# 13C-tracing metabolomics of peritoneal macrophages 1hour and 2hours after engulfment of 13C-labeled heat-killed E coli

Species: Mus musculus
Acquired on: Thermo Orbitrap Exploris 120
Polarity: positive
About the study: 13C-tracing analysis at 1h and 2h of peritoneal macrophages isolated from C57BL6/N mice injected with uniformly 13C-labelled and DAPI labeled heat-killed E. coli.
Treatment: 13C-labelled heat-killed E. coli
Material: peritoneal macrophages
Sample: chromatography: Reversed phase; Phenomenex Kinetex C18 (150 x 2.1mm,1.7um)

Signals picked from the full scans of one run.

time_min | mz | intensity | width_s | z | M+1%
0.67 | 275.100 | 8.1e4 | 2 | - | -
0.67 | 487.950 | 1.6e5 | 4 | - | -
0.67 | 441.788 | 1.0e5 | 1 | - | -
0.67 | 191.040 | 9.7e4 | 1 | - | -
0.67 | 193.082 | 9.4e4 | 2 | - | -
0.67 | 451.013 | 7.8e4 | 2 | - | -
0.67 | 185.990 | 7.3e4 | 1 | - | -
0.67 | 362.985 | 6.6e4 | 9 | - | -
0.67 | 523.055 | 6.4e4 | 2 | - | -
0.67 | 252.945 | 6.3e4 | 6 | - | -
0.67 | 533.016 | 5.9e4 | 3 | - | -
0.68 | 280.092 | 1.0e5 | 1 | - | -
0.68 | 404.848 | 6.2e4 | 1 | - | -
0.68 | 170.042 | 6.0e4 | 2 | - | -
0.68 | 367.991 | 7.0e5 | 5 | - | -
0.68 | 215.139 | 1.3e5 | 4 | - | -
0.68 | 383.965 | 7.4e4 | 2 | - | -
0.68 | 509.933 | 6.5e4 | 1 | - | -
0.68 | 185.077 | 5.8e4 | 2 | - | -
0.68 | 749.112 | 5.5e4 | 1 | - | -
0.68 | 274.990 | 5.4e4 | 1 | - | -
0.69 | 258.110 | 8.8e5 | 2 | 1 | 9
0.69 | 153.139 | 1.3e5 | 4 | - | -
0.69 | 275.135 | 9.3e4 | 1 | - | -
0.69 | 560.054 | 8.3e4 | 2 | - | -
0.69 | 88.039 | 8.3e4 | 2 | - | -
0.69 | 332.562 | 6.9e4 | 3 | - | -
0.69 | 630.157 | 6.6e4 | 4 | - | -
0.69 | 151.071 | 5.8e4 | 3 | - | -
0.69 | 87.044 | 5.6e4 | 2 | - | -
0.69 | 316.077 | 2.1e5 | 3 | - | -
0.69 | 465.968 | 1.9e5 | 5 | - | -
0.69 | 140.011 | 1.2e5 | 3 | - | -
0.69 | 116.995 | 6.6e4 | 3 | - | -
0.69 | 112.051 | 5.3e4 | 2 | - | -
0.70 | 78.770 | 1.0e5 | 5 | - | -
0.70 | 249.108 | 9.9e4 | 3 | - | -
0.70 | 174.957 | 9.8e4 | 4 | - | -
0.70 | 293.121 | 9.2e4 | 5 | - | -
0.70 | 290.087 | 8.0e4 | 3 | - | -
0.70 | 471.024 | 7.8e4 | 2 | - | -
0.70 | 203.103 | 7.0e4 | 4 | - | -
0.70 | 102.055 | 1.1e5 | 4 | - | -
0.70 | 100.989 | 8.0e4 | 3 | - | -
0.70 | 758.059 | 6.1e4 | 2 | - | -
0.70 | 296.124 | 5.6e4 | 5 | - | -
0.70 | 84.045 | 5.5e4 | 3 | - | -
0.70 | 205.082 | 5.5e4 | 6 | - | -
0.71 | 202.078 | 1.0e6 | 52 | - | -
0.71 | 187.000 | 7.9e5 | 2 | - | -
0.71 | 443.986 | 3.5e5 | 5 | 1 | 13
0.71 | 381.986 | 2.6e5 | 3 | - | -
0.71 | 429.022 | 1.3e5 | 4 | - | -
0.71 | 102.092 | 7.7e4 | 7 | - | -
0.71 | 284.134 | 7.4e4 | 5 | - | -
0.71 | 390.988 | 7.0e4 | 4 | - | -
0.71 | 275.935 | 6.7e4 | 2 | - | -
0.71 | 317.056 | 2.2e5 | 6 | - | -
0.71 | 171.149 | 2.0e5 | 59 | - | -
0.71 | 74.060 | 1.6e5 | 5 | - | -
0.71 | 195.968 | 1.3e5 | 5 | - | -
0.71 | 140.995 | 9.5e4 | 5 | - | -
0.71 | 392.985 | 8.5e4 | 2 | - | -
0.71 | 179.008 | 7.4e4 | 5 | - | -
0.71 | 161.064 | 6.4e4 | 5 | - | -
0.71 | 446.994 | 6.2e4 | 2 | - | -
0.71 | 133.105 | 6.5e5 | 2 | - | -
0.71 | 560.079 | 4.7e5 | 6 | 1 | 22
0.71 | 428.037 | 2.2e5 | 9 | - | -
0.71 | 355.011 | 2.2e5 | 5 | - | -
0.71 | 119.086 | 2.2e5 | 6 | - | -
0.71 | 100.076 | 2.1e5 | 24 | - | -
0.71 | 76.039 | 1.2e5 | 8 | - | -
0.71 | 357.008 | 1.2e5 | 5 | - | -
0.71 | 350.015 | 9.7e4 | 6 | - | -
0.72 | 99.512 | 5.8e5 | 2 | - | -
0.72 | 283.263 | 1.1e5 | 61 | - | -
0.72 | 177.958 | 1.1e5 | 5 | - | -
0.72 | 159.076 | 7.5e4 | 4 | - | -
0.72 | 210.009 | 6.1e4 | 3 | - | -
0.72 | 119.001 | 5.6e4 | 2 | - | -
0.72 | 160.060 | 7.6e5 | 3 | - | -
0.72 | 166.026 | 2.3e5 | 2 | - | -
0.72 | 302.019 | 2.0e5 | 10 | - | -
0.72 | 218.984 | 1.1e5 | 4 | - | -
0.72 | 495.061 | 8.3e4 | 4 | - | -
0.72 | 383.983 | 8.1e4 | 4 | - | -
0.72 | 641.109 | 5.9e4 | 5 | - | -
0.72 | 251.070 | 5.9e4 | 5 | - | -
0.72 | 203.007 | 5.8e4 | 4 | - | -
0.73 | 349.018 | 4.0e5 | 6 | - | -
0.73 | 73.275 | 3.4e5 | 6 | - | -
0.73 | 279.093 | 2.5e5 | 59 | 1 | 26
0.73 | 351.013 | 1.4e5 | 8 | - | -
0.73 | 176.055 | 1.4e5 | 5 | - | -
0.73 | 236.096 | 1.3e5 | 5 | - | -
0.73 | 236.957 | 1.3e5 | 4 | - | -
0.73 | 660.083 | 1.1e5 | 7 | - | -
0.73 | 74.096 | 1.1e5 | 5 | - | -
0.73 | 311.102 | 9.8e4 | 4 | - | -
0.73 | 359.007 | 9.5e4 | 5 | - | -
0.73 | 356.155 | 7.0e4 | 4 | - | -
0.73 | 736.077 | 6.2e4 | 3 | - | -
0.73 | 113.060 | 5.4e4 | 7 | - | -
0.73 | 137.046 | 1.0e6 | 2 | 1 | 6
0.73 | 309.094 | 6.9e5 | 4 | - | -
0.73 | 111.020 | 6.7e5 | 2 | - | -
0.73 | 247.092 | 4.6e5 | 6 | - | -
0.73 | 344.014 | 2.4e5 | 13 | - | -
0.73 | 600.182 | 2.3e5 | 3 | 1 | 24
0.73 | 175.012 | 2.2e5 | 5 | - | -
0.73 | 296.105 | 2.1e5 | 5 | - | -
0.73 | 187.071 | 1.7e5 | 6 | - | -
0.73 | 168.983 | 1.4e5 | 7 | - | -
0.73 | 242.087 | 8.5e4 | 2 | - | -
0.73 | 288.004 | 8.5e4 | 8 | - | -
0.73 | 641.146 | 6.7e4 | 4 | - | -
0.73 | 308.103 | 5.8e4 | 3 | - | -
0.73 | 249.153 | 5.5e4 | 4 | - | -
0.74 | 189.087 | 1.0e6 | 3 | 1 | 9
0.74 | 294.096 | 8.3e5 | 4 | - | -
0.74 | 343.211 | 1.5e5 | 59 | - | -
0.74 | 69.045 | 1.0e5 | 10 | - | -
0.74 | 256.103 | 8.6e4 | 5 | - | -
0.74 | 176.010 | 7.9e4 | 4 | - | -
0.74 | 83.060 | 7.4e4 | 6 | - | -
0.74 | 285.917 | 7.2e4 | 10 | - | -
0.74 | 247.111 | 6.5e4 | 5 | - | -
0.74 | 97.534 | 5.9e4 | 4 | - | -
0.74 | 99.512 | 1.1e6 | 1 | - | -
0.74 | 175.031 | 4.6e5 | 5 | 2 | 17
0.74 | 151.062 | 4.0e5 | 4 | - | -
0.74 | 930.191 | 7.7e4 | 4 | - | -
0.74 | 143.082 | 6.3e4 | 5 | - | -
0.74 | 623.136 | 6.2e4 | 5 | - | -
0.75 | 638.100 | 5.4e5 | 5 | 1 | 26
0.75 | 166.026 | 3.7e5 | 4 | 2 | 12
0.75 | 152.054 | 3.2e5 | 4 | - | -
0.75 | 331.045 | 1.6e5 | 6 | - | -
0.75 | 342.015 | 1.1e5 | 7 | - | -
0.75 | 370.171 | 7.7e4 | 5 | - | -
0.75 | 348.014 | 7.4e4 | 7 | - | -
0.75 | 653.094 | 7.3e4 | 4 | - | -
0.75 | 532.003 | 7.2e4 | 7 | - | -
0.75 | 186.539 | 6.3e4 | 3 | - | -
0.75 | 137.046 | 9.5e5 | 5 | - | -
0.75 | 153.041 | 5.9e5 | 5 | 1 | 8
0.75 | 104.053 | 4.0e5 | 3 | - | -
0.75 | 141.114 | 2.9e5 | 14 | - | -
0.75 | 98.014 | 2.0e5 | 32 | - | -
0.75 | 158.037 | 1.3e5 | 4 | - | -
0.75 | 155.075 | 9.4e4 | 4 | - | -
0.75 | 186.993 | 8.5e4 | 9 | - | -
0.75 | 148.023 | 7.6e4 | 5 | - | -
0.75 | 120.081 | 6.6e4 | 3 | - | -
0.75 | 674.077 | 5.7e4 | 5 | - | -
0.75 | 691.012 | 5.6e4 | 10 | - | -
0.75 | 109.515 | 5.4e4 | 7 | - | -
0.75 | 133.032 | 8.4e5 | 2 | - | -
0.75 | 111.039 | 1.4e5 | 10 | - | -
0.75 | 349.118 | 7.7e4 | 3 | - | -
0.75 | 140.996 | 6.2e4 | 7 | - | -
0.75 | 165.983 | 5.6e4 | 7 | - | -
0.76 | 112.018 | 4.4e5 | 58 | - | -
0.76 | 165.055 | 3.8e5 | 9 | 1 | 9
0.76 | 246.108 | 1.2e5 | 3 | - | -
0.76 | 136.076 | 9.1e4 | 5 | - | -
0.76 | 88.076 | 6.9e4 | 7 | - | -
0.76 | 337.015 | 6.3e4 | 15 | - | -
0.76 | 145.035 | 6.1e4 | 48 | - | -
0.76 | 102.034 | 6.3e5 | 3 | - | -
0.76 | 88.023 | 1.2e5 | 51 | - | -
0.76 | 91.505 | 1.1e5 | 2 | - | -
0.76 | 178.991 | 1.0e5 | 57 | - | -
0.76 | 143.040 | 9.5e4 | 48 | - | -
0.76 | 143.997 | 9.0e4 | 56 | - | -
0.76 | 139.988 | 5.4e4 | 5 | - | -
0.77 | 83.536 | 1.4e5 | 8 | - | -
0.77 | 167.013 | 1.3e5 | 58 | - | -
0.77 | 608.089 | 9.5e4 | 11 | - | -
0.77 | 155.975 | 5.6e4 | 14 | - | -
0.77 | 183.085 | 1.7e5 | 10 | - | -
0.77 | 111.522 | 1.2e5 | 37 | - | -
0.77 | 83.038 | 1.1e5 | 2 | - | -
0.77 | 191.001 | 7.4e4 | 1 | - | -
0.77 | 130.008 | 7.2e4 | 49 | - | -
0.78 | 403.233 | 5.8e5 | 57 | 1 | 25
0.78 | 293.089 | 2.8e5 | 4 | - | -
0.78 | 255.232 | 1.2e5 | 62 | - | -
0.78 | 172.977 | 1.2e6 | 3 | - | -
0.78 | 82.537 | 8.0e5 | 6 | - | -
0.78 | 89.507 | 3.2e5 | 2 | - | -
0.78 | 114.055 | 5.5e4 | 8 | - | -
0.79 | 174.012 | 1.5e5 | 11 | - | -
0.79 | 224.948 | 6.9e4 | 8 | - | -
0.79 | 329.160 | 6.5e4 | 19 | - | -
0.79 | 99.531 | 4.1e5 | 22 | - | -
0.79 | 261.164 | 6.3e4 | 8 | - | -
0.80 | 98.512 | 1.2e6 | 1 | - | -
0.80 | 111.020 | 9.9e5 | 5 | - | -
